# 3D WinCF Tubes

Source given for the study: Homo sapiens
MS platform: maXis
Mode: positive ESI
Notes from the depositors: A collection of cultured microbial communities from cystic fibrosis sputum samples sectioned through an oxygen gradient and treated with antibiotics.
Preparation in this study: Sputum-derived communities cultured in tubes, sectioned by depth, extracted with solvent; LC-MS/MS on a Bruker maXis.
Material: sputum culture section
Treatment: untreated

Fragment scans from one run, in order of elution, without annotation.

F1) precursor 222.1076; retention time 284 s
m/z 124.9108 (I=6)
m/z 125.0351 (I=12)
m/z 129.0452 (I=6)
m/z 151.0385 (I=6)
m/z 151.1631 (I=6)
m/z 152.0497 (I=19)
m/z 153.0425 (I=19)
m/z 162.0577 (I=6)
m/z 171.0541 (I=15)
m/z 177.9098 (I=6)
m/z 179.0066 (I=6)
m/z 179.0589 (I=100)
m/z 201.0316 (I=6)
m/z 207.0531 (I=14)

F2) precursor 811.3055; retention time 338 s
m/z 106.8589 (I=8)
m/z 123.1156 (I=9)
m/z 184.0715 (I=13)
m/z 349.1618 (I=8)
m/z 411.2640 (I=8)
m/z 423.9502 (I=8)
m/z 425.1343 (I=100)
m/z 425.2036 (I=9)
m/z 426.1336 (I=29)
m/z 427.1347 (I=26)
m/z 430.9327 (I=9)
m/z 621.0568 (I=8)
m/z 693.1281 (I=8)
m/z 751.5106 (I=8)

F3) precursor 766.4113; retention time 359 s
m/z 160.0346 (I=4)
m/z 251.9942 (I=4)
m/z 289.7831 (I=4)
m/z 295.9610 (I=4)
m/z 352.2111 (I=20)
m/z 437.1927 (I=100)
m/z 438.1945 (I=38)
m/z 438.2569 (I=7)
m/z 439.2016 (I=5)
m/z 450.9341 (I=4)
m/z 489.1673 (I=5)
m/z 519.0588 (I=4)
m/z 618.4338 (I=4)
m/z 734.9976 (I=4)

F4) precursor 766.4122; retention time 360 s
m/z 103.0870 (I=4)
m/z 120.0861 (I=7)
m/z 142.9295 (I=4)
m/z 178.8976 (I=4)
m/z 314.1133 (I=4)
m/z 335.2220 (I=4)
m/z 352.2079 (I=15)
m/z 353.2670 (I=5)
m/z 365.0090 (I=5)
m/z 409.1742 (I=4)
m/z 437.1929 (I=100)
m/z 438.1960 (I=42)
m/z 439.2014 (I=9)
m/z 572.0673 (I=4)

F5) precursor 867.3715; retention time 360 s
m/z 254.8993 (I=5)
m/z 296.1182 (I=4)
m/z 304.0902 (I=5)
m/z 335.7535 (I=4)
m/z 388.7944 (I=4)
m/z 437.1953 (I=12)
m/z 438.1923 (I=6)
m/z 453.1670 (I=100)
m/z 454.1703 (I=30)
m/z 455.1616 (I=13)
m/z 456.1736 (I=4)
m/z 459.1392 (I=4)
m/z 552.2164 (I=4)
m/z 634.6194 (I=4)

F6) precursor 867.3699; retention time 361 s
m/z 119.0860 (I=4)
m/z 141.0958 (I=4)
m/z 233.1549 (I=3)
m/z 261.9968 (I=3)
m/z 298.1398 (I=3)
m/z 311.9432 (I=3)
m/z 437.1923 (I=7)
m/z 438.2050 (I=5)
m/z 453.1668 (I=100)
m/z 454.1680 (I=42)
m/z 455.1679 (I=11)
m/z 456.1628 (I=5)
m/z 677.1226 (I=3)
m/z 751.0413 (I=3)

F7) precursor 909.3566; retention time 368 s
m/z 415.2100 (I=6)
m/z 437.1931 (I=100)
m/z 438.1962 (I=39)
m/z 439.1999 (I=6)
m/z 459.1777 (I=6)
m/z 471.1687 (I=7)
m/z 491.1294 (I=12)
m/z 492.1366 (I=6)
m/z 494.3444 (I=6)
m/z 495.1524 (I=27)
m/z 496.1550 (I=14)
m/z 497.1416 (I=12)
m/z 499.1610 (I=16)
m/z 500.1686 (I=6)

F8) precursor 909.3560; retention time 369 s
m/z 236.9129 (I=8)
m/z 343.0233 (I=6)
m/z 437.1943 (I=100)
m/z 437.2834 (I=7)
m/z 438.1965 (I=36)
m/z 438.2765 (I=7)
m/z 489.1306 (I=6)
m/z 490.1376 (I=7)
m/z 491.1273 (I=16)
m/z 492.1384 (I=7)
m/z 495.1467 (I=21)
m/z 496.1582 (I=8)
m/z 497.1398 (I=7)
m/z 499.1651 (I=12)

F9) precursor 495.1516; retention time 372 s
m/z 84.0790 (I=10)
m/z 86.0923 (I=9)
m/z 97.9907 (I=12)
m/z 124.9866 (I=8)
m/z 126.9544 (I=10)
m/z 129.0980 (I=10)
m/z 194.9622 (I=11)
m/z 217.9259 (I=10)
m/z 235.0653 (I=10)
m/z 265.1212 (I=10)
m/z 326.0666 (I=12)
m/z 437.1931 (I=100)
m/z 438.1944 (I=12)
m/z 451.1752 (I=11)

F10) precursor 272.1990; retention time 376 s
m/z 89.0069 (I=5)
m/z 159.0664 (I=100)
m/z 160.0683 (I=19)
m/z 168.0792 (I=17)
m/z 172.0747 (I=27)
m/z 173.0760 (I=5)
m/z 183.0657 (I=5)
m/z 184.0737 (I=53)
m/z 185.0787 (I=16)
m/z 186.0882 (I=10)
m/z 187.0956 (I=5)
m/z 198.0888 (I=8)
m/z 270.1856 (I=6)
m/z 272.1989 (I=55)

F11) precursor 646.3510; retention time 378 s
m/z 100.0201 (I=33)
m/z 143.0983 (I=31)
m/z 162.0730 (I=37)
m/z 315.1043 (I=100)
m/z 316.1089 (I=30)
m/z 333.1233 (I=29)
m/z 353.2348 (I=73)
m/z 373.1664 (I=29)
m/z 433.2177 (I=32)
m/z 461.0539 (I=30)
m/z 499.2804 (I=60)
m/z 500.2715 (I=44)
m/z 501.8713 (I=31)
m/z 646.3459 (I=91)

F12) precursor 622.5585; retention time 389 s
m/z 112.1149 (I=6)
m/z 180.8332 (I=6)
m/z 214.8786 (I=6)
m/z 281.9855 (I=8)
m/z 282.2827 (I=8)
m/z 301.6927 (I=7)
m/z 320.9926 (I=7)
m/z 322.1462 (I=7)
m/z 322.2717 (I=100)
m/z 322.7687 (I=10)
m/z 323.2728 (I=22)
m/z 325.2628 (I=7)
m/z 370.9157 (I=7)
m/z 455.9884 (I=8)

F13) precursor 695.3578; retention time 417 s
m/z 187.0992 (I=11)
m/z 249.0243 (I=11)
m/z 251.0477 (I=25)
m/z 317.2465 (I=11)
m/z 380.2194 (I=12)
m/z 381.2512 (I=15)
m/z 383.0232 (I=12)
m/z 454.1950 (I=13)
m/z 482.6693 (I=11)
m/z 525.2255 (I=100)
m/z 526.0755 (I=10)
m/z 526.2277 (I=53)
m/z 527.2285 (I=14)
m/z 695.3644 (I=30)

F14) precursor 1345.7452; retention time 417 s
m/z 359.2688 (I=6)
m/z 462.7717 (I=7)
m/z 550.4714 (I=8)
m/z 673.3792 (I=23)
m/z 674.3705 (I=14)
m/z 689.3323 (I=8)
m/z 689.3792 (I=6)
m/z 690.3455 (I=19)
m/z 695.2288 (I=7)
m/z 695.3594 (I=100)
m/z 696.3630 (I=27)
m/z 697.3676 (I=9)
m/z 697.4717 (I=12)
m/z 698.3845 (I=9)

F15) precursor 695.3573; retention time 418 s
m/z 133.0808 (I=7)
m/z 168.0645 (I=8)
m/z 177.0202 (I=6)
m/z 180.9830 (I=6)
m/z 251.0465 (I=15)
m/z 304.0626 (I=6)
m/z 374.1771 (I=7)
m/z 393.2640 (I=7)
m/z 525.2253 (I=100)
m/z 525.2982 (I=7)
m/z 526.2281 (I=26)
m/z 526.3214 (I=6)
m/z 634.2742 (I=7)
m/z 695.3548 (I=26)

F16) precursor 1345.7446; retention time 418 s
m/z 673.3704 (I=20)
m/z 674.3607 (I=8)
m/z 674.3979 (I=10)
m/z 685.3937 (I=13)
m/z 689.3564 (I=13)
m/z 690.3464 (I=9)
m/z 691.3410 (I=8)
m/z 695.3544 (I=100)
m/z 695.7716 (I=10)
m/z 696.3612 (I=38)
m/z 696.4974 (I=10)
m/z 697.3624 (I=9)
m/z 1004.4758 (I=10)
m/z 1218.8353 (I=8)

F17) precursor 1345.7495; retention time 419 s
m/z 205.1024 (I=7)
m/z 247.0987 (I=9)
m/z 505.3376 (I=8)
m/z 591.2004 (I=8)
m/z 673.3809 (I=16)
m/z 684.3429 (I=10)
m/z 692.3590 (I=9)
m/z 695.1025 (I=8)
m/z 695.3535 (I=100)
m/z 696.3598 (I=14)
m/z 697.3577 (I=8)
m/z 697.3672 (I=7)
m/z 712.3461 (I=9)
m/z 824.6282 (I=13)

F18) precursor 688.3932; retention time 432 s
m/z 150.1361 (I=11)
m/z 300.1893 (I=10)
m/z 315.1038 (I=65)
m/z 333.1188 (I=11)
m/z 357.1887 (I=17)
m/z 395.2736 (I=59)
m/z 396.2806 (I=18)
m/z 397.2851 (I=13)
m/z 517.2631 (I=14)
m/z 541.3317 (I=32)
m/z 547.0903 (I=11)
m/z 549.4804 (I=14)
m/z 550.5017 (I=12)
m/z 688.3931 (I=100)

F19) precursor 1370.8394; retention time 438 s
m/z 111.0435 (I=14)
m/z 129.0521 (I=16)
m/z 137.1327 (I=12)
m/z 179.1421 (I=13)
m/z 189.1470 (I=25)
m/z 197.1530 (I=37)
m/z 293.1194 (I=40)
m/z 385.2931 (I=100)
m/z 386.2972 (I=26)
m/z 495.3329 (I=14)
m/z 531.3472 (I=15)
m/z 694.4308 (I=19)
m/z 695.4417 (I=15)
m/z 699.3935 (I=45)

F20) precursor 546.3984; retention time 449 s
m/z 114.1024 (I=13)
m/z 119.1276 (I=13)
m/z 165.0873 (I=12)
m/z 228.1229 (I=13)
m/z 233.1106 (I=13)
m/z 249.1614 (I=12)
m/z 253.1446 (I=12)
m/z 291.2293 (I=17)
m/z 320.2137 (I=12)
m/z 341.2019 (I=17)
m/z 379.1699 (I=100)
m/z 379.2397 (I=14)
m/z 446.9799 (I=14)
m/z 487.2795 (I=18)

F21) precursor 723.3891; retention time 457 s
m/z 146.9767 (I=12)
m/z 168.0646 (I=12)
m/z 184.0738 (I=47)
m/z 185.0735 (I=12)
m/z 251.0512 (I=17)
m/z 285.1793 (I=12)
m/z 463.2079 (I=12)
m/z 525.2281 (I=100)
m/z 526.2320 (I=30)
m/z 553.2491 (I=17)
m/z 554.2508 (I=17)
m/z 556.1056 (I=13)
m/z 667.5056 (I=12)
m/z 723.3886 (I=52)

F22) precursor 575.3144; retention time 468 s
m/z 104.9895 (I=8)
m/z 109.0959 (I=5)
m/z 121.1011 (I=6)
m/z 150.0166 (I=5)
m/z 214.0953 (I=6)
m/z 215.1072 (I=5)
m/z 233.1116 (I=13)
m/z 242.1147 (I=5)
m/z 274.0834 (I=5)
m/z 379.1701 (I=100)
m/z 380.1698 (I=15)
m/z 381.1808 (I=5)
m/z 573.3611 (I=6)
m/z 575.3190 (I=10)

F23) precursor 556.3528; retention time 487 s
m/z 169.0472 (I=16)
m/z 187.0554 (I=12)
m/z 211.1293 (I=60)
m/z 212.1348 (I=17)
m/z 239.1598 (I=23)
m/z 357.1876 (I=42)
m/z 358.1908 (I=13)
m/z 369.3337 (I=9)
m/z 385.2192 (I=12)
m/z 386.2200 (I=14)
m/z 409.2904 (I=100)
m/z 410.2909 (I=27)
m/z 411.2894 (I=18)
m/z 556.3552 (I=62)

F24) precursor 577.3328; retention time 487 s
m/z 81.0659 (I=9)
m/z 104.9900 (I=14)
m/z 108.0810 (I=9)
m/z 109.0981 (I=11)
m/z 149.0153 (I=9)
m/z 227.2048 (I=8)
m/z 233.1119 (I=23)
m/z 261.1458 (I=8)
m/z 280.6886 (I=9)
m/z 379.1699 (I=100)
m/z 380.1743 (I=23)
m/z 407.2043 (I=37)
m/z 408.2001 (I=12)
m/z 577.3348 (I=15)

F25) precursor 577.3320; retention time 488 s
m/z 95.0864 (I=12)
m/z 104.9870 (I=12)
m/z 133.0580 (I=10)
m/z 149.0190 (I=13)
m/z 217.1050 (I=10)
m/z 233.1147 (I=16)
m/z 238.2488 (I=12)
m/z 264.2698 (I=10)
m/z 322.2764 (I=10)
m/z 379.1707 (I=100)
m/z 380.1745 (I=31)
m/z 407.2026 (I=56)
m/z 408.2021 (I=28)
m/z 577.3317 (I=12)

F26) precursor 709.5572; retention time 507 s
m/z 164.0148 (I=6)
m/z 184.0769 (I=12)
m/z 298.3701 (I=8)
m/z 314.3038 (I=7)
m/z 325.7183 (I=7)
m/z 338.0670 (I=7)
m/z 353.2635 (I=100)
m/z 353.3239 (I=8)
m/z 353.9475 (I=7)
m/z 354.2668 (I=27)
m/z 355.2703 (I=11)
m/z 379.2823 (I=69)
m/z 380.2873 (I=15)
m/z 614.4166 (I=6)

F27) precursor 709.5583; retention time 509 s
m/z 138.0522 (I=17)
m/z 140.0611 (I=15)
m/z 164.0045 (I=24)
m/z 184.0705 (I=20)
m/z 226.9559 (I=20)
m/z 313.1626 (I=15)
m/z 349.2097 (I=17)
m/z 351.2484 (I=17)
m/z 353.2640 (I=100)
m/z 354.2679 (I=28)
m/z 355.2824 (I=16)
m/z 379.2786 (I=79)
m/z 380.2815 (I=17)
m/z 381.2932 (I=14)

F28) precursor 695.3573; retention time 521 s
m/z 197.0885 (I=13)
m/z 337.0371 (I=12)
m/z 352.2517 (I=12)
m/z 367.3295 (I=12)
m/z 525.1753 (I=23)
m/z 541.6081 (I=12)
m/z 580.2651 (I=15)
m/z 581.2349 (I=50)
m/z 582.2435 (I=17)
m/z 637.3038 (I=58)
m/z 637.4383 (I=13)
m/z 638.3057 (I=18)
m/z 659.2864 (I=100)
m/z 673.2028 (I=12)

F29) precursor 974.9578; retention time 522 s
m/z 186.0699 (I=18)
m/z 337.1153 (I=15)
m/z 339.2761 (I=24)
m/z 340.2832 (I=15)
m/z 617.5242 (I=31)
m/z 637.3033 (I=100)
m/z 638.3026 (I=100)
m/z 639.3032 (I=21)
m/z 654.3359 (I=40)
m/z 655.3285 (I=46)
m/z 659.2845 (I=79)
m/z 660.2808 (I=46)
m/z 661.2812 (I=16)
m/z 851.6807 (I=18)

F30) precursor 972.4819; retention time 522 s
m/z 237.2800 (I=22)
m/z 333.2340 (I=40)
m/z 337.1027 (I=32)
m/z 337.1847 (I=31)
m/z 339.1754 (I=23)
m/z 340.2746 (I=27)
m/z 379.3359 (I=21)
m/z 618.5099 (I=29)
m/z 628.7791 (I=22)
m/z 637.3005 (I=100)
m/z 638.3054 (I=48)
m/z 654.3244 (I=29)
m/z 659.2855 (I=52)
m/z 853.6701 (I=29)

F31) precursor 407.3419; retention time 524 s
m/z 86.0959 (I=5)
m/z 98.9849 (I=4)
m/z 111.0418 (I=4)
m/z 124.9984 (I=6)
m/z 182.0790 (I=7)
m/z 183.0800 (I=4)
m/z 184.0746 (I=18)
m/z 229.2377 (I=4)
m/z 230.9323 (I=4)
m/z 264.2651 (I=10)
m/z 306.2641 (I=4)
m/z 396.7801 (I=4)
m/z 396.8078 (I=4)
m/z 407.3406 (I=100)

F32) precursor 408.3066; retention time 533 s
m/z 96.0794 (I=19)
m/z 107.0786 (I=16)
m/z 124.0469 (I=15)
m/z 126.0018 (I=17)
m/z 150.0839 (I=21)
m/z 182.0828 (I=14)
m/z 184.0722 (I=100)
m/z 185.0678 (I=18)
m/z 240.0868 (I=16)
m/z 250.1736 (I=35)
m/z 251.1742 (I=16)
m/z 264.2683 (I=37)
m/z 265.2675 (I=19)
m/z 265.3344 (I=14)

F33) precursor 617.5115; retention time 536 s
m/z 81.0660 (I=11)
m/z 105.0074 (I=12)
m/z 119.0862 (I=12)
m/z 189.0539 (I=18)
m/z 191.1699 (I=11)
m/z 203.1230 (I=12)
m/z 301.2086 (I=13)
m/z 322.1657 (I=10)
m/z 333.2381 (I=10)
m/z 349.2475 (I=14)
m/z 378.4462 (I=11)
m/z 379.1736 (I=11)
m/z 615.5776 (I=21)
m/z 617.5113 (I=100)

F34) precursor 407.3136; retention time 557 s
m/z 81.0696 (I=10)
m/z 121.0620 (I=11)
m/z 166.0581 (I=10)
m/z 183.0549 (I=10)
m/z 184.0701 (I=100)
m/z 185.0845 (I=11)
m/z 185.8886 (I=11)
m/z 188.9994 (I=10)
m/z 240.9907 (I=10)
m/z 242.1370 (I=11)
m/z 264.2653 (I=50)
m/z 265.2606 (I=10)
m/z 267.1938 (I=10)
m/z 278.0973 (I=11)

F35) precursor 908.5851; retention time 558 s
m/z 84.0461 (I=11)
m/z 126.0934 (I=11)
m/z 162.0750 (I=56)
m/z 163.0767 (I=10)
m/z 242.2821 (I=11)
m/z 305.9757 (I=24)
m/z 311.2511 (I=13)
m/z 484.3255 (I=12)
m/z 575.5027 (I=100)
m/z 576.5056 (I=28)
m/z 577.5096 (I=18)
m/z 855.6718 (I=10)
m/z 894.8014 (I=10)
m/z 908.5895 (I=25)

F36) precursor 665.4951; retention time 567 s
m/z 179.0921 (I=10)
m/z 229.1389 (I=10)
m/z 264.2650 (I=10)
m/z 311.2889 (I=11)
m/z 313.2742 (I=9)
m/z 314.2866 (I=10)
m/z 353.2306 (I=25)
m/z 354.2260 (I=13)
m/z 409.2549 (I=14)
m/z 439.2083 (I=10)
m/z 495.2679 (I=13)
m/z 508.3932 (I=11)
m/z 551.3339 (I=20)
m/z 665.4988 (I=100)

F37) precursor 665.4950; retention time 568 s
m/z 107.0831 (I=9)
m/z 167.0944 (I=8)
m/z 188.0984 (I=7)
m/z 253.1000 (I=8)
m/z 300.2204 (I=9)
m/z 311.2961 (I=11)
m/z 353.2286 (I=13)
m/z 354.2432 (I=8)
m/z 409.2540 (I=15)
m/z 495.2626 (I=11)
m/z 543.1361 (I=8)
m/z 551.3265 (I=20)
m/z 607.4011 (I=13)
m/z 665.4952 (I=100)

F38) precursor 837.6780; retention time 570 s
m/z 86.0923 (I=17)
m/z 151.0290 (I=15)
m/z 165.0170 (I=13)
m/z 184.0731 (I=100)
m/z 185.0771 (I=22)
m/z 221.0802 (I=12)
m/z 277.2126 (I=14)
m/z 654.6168 (I=23)
m/z 656.5962 (I=14)
m/z 778.6110 (I=19)
m/z 780.6011 (I=16)
m/z 833.6063 (I=13)
m/z 834.7725 (I=14)
m/z 835.6642 (I=17)

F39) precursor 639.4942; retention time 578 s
m/z 87.0448 (I=11)
m/z 101.0705 (I=10)
m/z 102.0682 (I=10)
m/z 163.1503 (I=10)
m/z 177.1126 (I=9)
m/z 187.1152 (I=10)
m/z 282.3126 (I=10)
m/z 311.2884 (I=14)
m/z 339.2883 (I=26)
m/z 390.2969 (I=10)
m/z 481.3675 (I=10)
m/z 585.4237 (I=10)
m/z 603.5354 (I=10)
m/z 639.4946 (I=100)

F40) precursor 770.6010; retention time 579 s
m/z 146.9798 (I=33)
m/z 164.9912 (I=15)
m/z 184.0711 (I=100)
m/z 365.3014 (I=18)
m/z 367.3162 (I=59)
m/z 367.3669 (I=14)
m/z 368.3209 (I=52)
m/z 565.5549 (I=17)
m/z 709.5089 (I=23)
m/z 710.5020 (I=22)
m/z 711.5267 (I=64)
m/z 712.5303 (I=17)
m/z 768.5836 (I=29)
m/z 770.5986 (I=50)

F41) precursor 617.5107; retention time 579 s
m/z 89.0613 (I=18)
m/z 97.0935 (I=18)
m/z 124.0836 (I=19)
m/z 155.0917 (I=14)
m/z 185.1330 (I=15)
m/z 282.0324 (I=15)
m/z 330.2487 (I=20)
m/z 339.3109 (I=14)
m/z 487.3271 (I=18)
m/z 614.4463 (I=15)
m/z 615.4561 (I=26)
m/z 615.4998 (I=15)
m/z 615.5802 (I=61)
m/z 617.5114 (I=100)

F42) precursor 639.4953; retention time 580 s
m/z 107.0378 (I=14)
m/z 239.0994 (I=13)
m/z 239.1762 (I=13)
m/z 279.2251 (I=13)
m/z 290.9485 (I=12)
m/z 329.2365 (I=23)
m/z 339.2883 (I=18)
m/z 339.3212 (I=13)
m/z 463.3105 (I=15)
m/z 465.1736 (I=14)
m/z 553.3321 (I=13)
m/z 587.4606 (I=14)
m/z 604.5526 (I=13)
m/z 639.4934 (I=100)

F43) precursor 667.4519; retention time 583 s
m/z 87.0466 (I=18)
m/z 105.0684 (I=14)
m/z 131.0840 (I=25)
m/z 147.0778 (I=13)
m/z 203.1285 (I=15)
m/z 233.2339 (I=16)
m/z 311.2941 (I=15)
m/z 318.2022 (I=15)
m/z 353.2297 (I=16)
m/z 477.3466 (I=14)
m/z 531.4138 (I=14)
m/z 546.3787 (I=14)
m/z 665.4935 (I=44)
m/z 667.4561 (I=100)

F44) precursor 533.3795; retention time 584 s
m/z 97.0974 (I=16)
m/z 111.0838 (I=15)
m/z 117.9500 (I=14)
m/z 149.0905 (I=14)
m/z 195.0899 (I=21)
m/z 196.1325 (I=17)
m/z 252.2734 (I=17)
m/z 254.9789 (I=17)
m/z 264.2659 (I=19)
m/z 281.3051 (I=15)
m/z 282.2841 (I=38)
m/z 403.1866 (I=14)
m/z 471.3163 (I=15)
m/z 533.3771 (I=100)

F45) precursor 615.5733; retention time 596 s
m/z 96.0386 (I=12)
m/z 101.0646 (I=17)
m/z 117.0858 (I=21)
m/z 162.9042 (I=13)
m/z 165.1318 (I=15)
m/z 169.8552 (I=12)
m/z 232.1818 (I=12)
m/z 254.0560 (I=12)
m/z 310.2290 (I=11)
m/z 313.2769 (I=11)
m/z 398.3650 (I=11)
m/z 487.3402 (I=12)
m/z 613.5641 (I=16)
m/z 615.5775 (I=100)

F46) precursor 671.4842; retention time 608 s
m/z 87.0450 (I=12)
m/z 104.0076 (I=15)
m/z 123.9355 (I=13)
m/z 153.1251 (I=20)
m/z 173.1199 (I=11)
m/z 177.0892 (I=17)
m/z 259.2089 (I=13)
m/z 264.2503 (I=14)
m/z 298.8962 (I=11)
m/z 479.4130 (I=12)
m/z 559.5431 (I=14)
m/z 610.3690 (I=11)
m/z 669.4763 (I=11)
m/z 671.4811 (I=100)

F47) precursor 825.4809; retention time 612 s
m/z 47.0629 (I=17)
m/z 166.0939 (I=14)
m/z 177.1102 (I=29)
m/z 184.0724 (I=84)
m/z 185.0681 (I=15)
m/z 201.1221 (I=17)
m/z 305.9797 (I=100)
m/z 308.9455 (I=13)
m/z 642.5667 (I=17)
m/z 685.5919 (I=17)
m/z 687.6275 (I=29)
m/z 767.5848 (I=21)
m/z 823.6628 (I=14)
m/z 825.4863 (I=39)

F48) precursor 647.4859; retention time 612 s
m/z 161.0851 (I=10)
m/z 252.1017 (I=9)
m/z 335.2172 (I=18)
m/z 336.2289 (I=9)
m/z 337.2367 (I=20)
m/z 412.3534 (I=10)
m/z 423.3367 (I=11)
m/z 592.4291 (I=9)
m/z 606.1960 (I=10)
m/z 611.7098 (I=10)
m/z 637.9244 (I=9)
m/z 645.4673 (I=43)
m/z 645.5246 (I=19)
m/z 647.4846 (I=100)

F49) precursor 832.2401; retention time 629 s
m/z 135.1148 (I=9)
m/z 167.0591 (I=9)
m/z 184.0727 (I=100)
m/z 185.0727 (I=9)
m/z 227.1302 (I=8)
m/z 239.0882 (I=13)
m/z 265.2541 (I=8)
m/z 291.2134 (I=8)
m/z 299.0583 (I=12)
m/z 300.0634 (I=8)
m/z 355.0681 (I=32)
m/z 357.0679 (I=8)
m/z 359.0257 (I=13)
m/z 829.6032 (I=9)

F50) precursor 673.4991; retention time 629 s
m/z 80.9460 (I=13)
m/z 87.0406 (I=26)
m/z 101.0925 (I=16)
m/z 119.0840 (I=25)
m/z 160.1227 (I=16)
m/z 227.1238 (I=13)
m/z 239.2331 (I=14)
m/z 303.0893 (I=14)
m/z 391.2953 (I=15)
m/z 573.4329 (I=14)
m/z 585.5273 (I=18)
m/z 615.4959 (I=26)
m/z 671.4796 (I=21)
m/z 673.5003 (I=100)

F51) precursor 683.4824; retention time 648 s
m/z 111.0462 (I=12)
m/z 155.1042 (I=11)
m/z 250.2494 (I=12)
m/z 264.2708 (I=10)
m/z 311.1685 (I=10)
m/z 401.2998 (I=10)
m/z 498.4534 (I=11)
m/z 523.0209 (I=10)
m/z 560.5120 (I=10)
m/z 615.4944 (I=100)
m/z 615.5672 (I=9)
m/z 616.4952 (I=36)
m/z 617.5069 (I=20)
m/z 663.4471 (I=11)

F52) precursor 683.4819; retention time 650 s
m/z 95.0846 (I=10)
m/z 117.0925 (I=11)
m/z 301.2214 (I=10)
m/z 313.2819 (I=11)
m/z 339.2823 (I=11)
m/z 389.2148 (I=12)
m/z 429.0828 (I=10)
m/z 517.3268 (I=13)
m/z 615.4922 (I=100)
m/z 615.5872 (I=12)
m/z 616.4978 (I=50)
m/z 617.5087 (I=29)
m/z 647.5359 (I=10)
m/z 681.5250 (I=15)

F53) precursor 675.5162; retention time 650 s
m/z 80.9465 (I=12)
m/z 82.9418 (I=19)
m/z 105.0707 (I=12)
m/z 129.1162 (I=12)
m/z 335.2221 (I=12)
m/z 441.3771 (I=14)
m/z 446.4297 (I=12)
m/z 615.4977 (I=25)
m/z 617.5216 (I=16)
m/z 672.4810 (I=16)
m/z 672.5009 (I=19)
m/z 673.4988 (I=24)
m/z 673.5340 (I=18)
m/z 675.5164 (I=100)

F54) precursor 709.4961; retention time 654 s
m/z 90.9719 (I=16)
m/z 118.0818 (I=16)
m/z 145.9975 (I=16)
m/z 164.0051 (I=27)
m/z 283.2557 (I=28)
m/z 301.2167 (I=15)
m/z 505.3290 (I=17)
m/z 510.5573 (I=18)
m/z 523.9985 (I=17)
m/z 557.4332 (I=16)
m/z 641.5089 (I=100)
m/z 642.5140 (I=71)
m/z 643.5162 (I=21)
m/z 663.4521 (I=22)

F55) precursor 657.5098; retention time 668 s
m/z 105.0282 (I=16)
m/z 133.0861 (I=15)
m/z 135.0079 (I=14)
m/z 197.1955 (I=14)
m/z 213.1842 (I=14)
m/z 319.2267 (I=14)
m/z 320.2254 (I=20)
m/z 449.7848 (I=17)
m/z 588.5316 (I=34)
m/z 589.4712 (I=25)
m/z 589.5540 (I=19)
m/z 637.5106 (I=15)
m/z 655.4887 (I=100)
m/z 657.5082 (I=29)

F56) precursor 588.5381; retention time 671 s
m/z 159.1184 (I=13)
m/z 184.8926 (I=21)
m/z 244.8419 (I=16)
m/z 245.2153 (I=17)
m/z 249.1815 (I=14)
m/z 257.2507 (I=15)
m/z 260.2308 (I=16)
m/z 313.2739 (I=25)
m/z 361.3352 (I=16)
m/z 399.2279 (I=14)
m/z 476.2843 (I=14)
m/z 477.4477 (I=14)
m/z 545.3582 (I=22)
m/z 588.5367 (I=100)

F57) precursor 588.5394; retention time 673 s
m/z 124.0396 (I=18)
m/z 127.1115 (I=15)
m/z 159.1285 (I=15)
m/z 191.1456 (I=14)
m/z 217.0819 (I=12)
m/z 249.1597 (I=12)
m/z 254.9730 (I=13)
m/z 261.2228 (I=21)
m/z 275.1945 (I=14)
m/z 399.2292 (I=15)
m/z 439.1473 (I=12)
m/z 510.9401 (I=15)
m/z 526.6510 (I=15)
m/z 588.5378 (I=100)

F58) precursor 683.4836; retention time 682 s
m/z 90.9758 (I=13)
m/z 111.1112 (I=13)
m/z 221.0799 (I=18)
m/z 226.0480 (I=21)
m/z 240.0968 (I=15)
m/z 303.2457 (I=14)
m/z 429.0840 (I=33)
m/z 430.0949 (I=22)
m/z 495.2753 (I=17)
m/z 615.4997 (I=100)
m/z 616.4936 (I=23)
m/z 616.5609 (I=23)
m/z 629.5034 (I=14)
m/z 681.5132 (I=18)

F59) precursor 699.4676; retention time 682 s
m/z 80.9444 (I=14)
m/z 119.0874 (I=16)
m/z 176.1330 (I=15)
m/z 184.0716 (I=100)
m/z 248.1158 (I=14)
m/z 339.2772 (I=14)
m/z 349.2443 (I=19)
m/z 389.3325 (I=13)
m/z 563.4718 (I=15)
m/z 629.4720 (I=17)
m/z 630.4700 (I=14)
m/z 631.4829 (I=20)
m/z 641.5131 (I=23)
m/z 695.6386 (I=15)

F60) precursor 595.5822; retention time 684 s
m/z 122.1010 (I=20)
m/z 124.0749 (I=14)
m/z 151.1463 (I=14)
m/z 176.1434 (I=16)
m/z 195.0484 (I=14)
m/z 198.1059 (I=15)
m/z 237.2007 (I=15)
m/z 252.2607 (I=16)
m/z 262.2516 (I=19)
m/z 264.2679 (I=100)
m/z 265.2673 (I=16)
m/z 310.3094 (I=15)
m/z 404.4238 (I=16)
m/z 593.5449 (I=16)
